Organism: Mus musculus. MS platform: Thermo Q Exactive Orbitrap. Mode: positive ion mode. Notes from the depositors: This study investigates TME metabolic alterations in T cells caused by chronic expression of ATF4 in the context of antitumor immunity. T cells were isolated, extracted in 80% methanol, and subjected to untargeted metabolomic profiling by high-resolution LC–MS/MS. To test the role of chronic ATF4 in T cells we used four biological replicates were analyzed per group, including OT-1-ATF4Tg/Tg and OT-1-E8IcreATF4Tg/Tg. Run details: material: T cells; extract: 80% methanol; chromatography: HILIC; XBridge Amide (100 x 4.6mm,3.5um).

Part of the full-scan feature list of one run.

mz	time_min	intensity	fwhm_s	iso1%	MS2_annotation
175.1188	16.97	6.4e6	36	5	Arginine, C6H14N4O2 [M+H]+
90.0549	16.97	1.3e6	212	-
125.0710	16.97	1.2e6	88	-
74.0964	17.00	8.0e5	42	-
116.0706	17.00	7.6e5	32	-	C5H10NO2+
147.1126	17.17	1.3e6	398	-	C6H15N2O2+
64.0160	17.17	7.1e5	12	-
72.0808	17.19	9.3e5	9	-
72.0808	17.31	1.1e6	58	-
119.0896	17.31	6.1e5	246	-
79.9897	17.34	9.5e5	41	-
64.0159	17.34	7.4e5	41	-
122.0811	17.39	1.7e6	87	-
125.0709	17.73	1.2e6	31	-
116.0706	17.76	7.5e5	32	-	C5H10NO2+
125.0709	17.85	1.1e6	7	-
83.0603	18.07	3.4e6	32	-
116.0706	18.16	7.1e5	17	-	C5H10NO2+
64.0159	18.22	7.7e5	36	3
116.0706	18.27	7.2e5	7	-	C5H10NO2+
125.0709	18.30	1.3e6	38	-
86.0964	18.33	1.9e6	41	-
184.0731	18.39	1.8e6	90	4	C5H15NO4P+
74.0600	18.44	8.7e5	63	-
150.0582	18.56	1.2e6	48	-	Methionine, C5H11NO2S [M+H]+
122.0811	18.59	1.4e6	58	-
72.0808	18.64	9.4e5	36	-
116.0706	18.67	6.9e5	51	-	C5H10NO2+
84.0808	18.67	6.9e5	226	-
83.0603	18.70	3.7e6	7	-
64.0159	18.76	7.4e5	14	3
83.0603	18.84	4.2e6	15	-
60.0446	18.87	8.7e5	187	-
72.0808	19.04	9.5e5	34	-
134.0810	19.04	9.2e5	526	-
86.0964	19.21	1.6e6	10	-
74.0600	19.21	1.0e6	48	-
83.0604	19.24	4.4e6	9	-
125.0709	19.24	1.5e6	50	-
79.9897	19.24	1.2e6	91	-
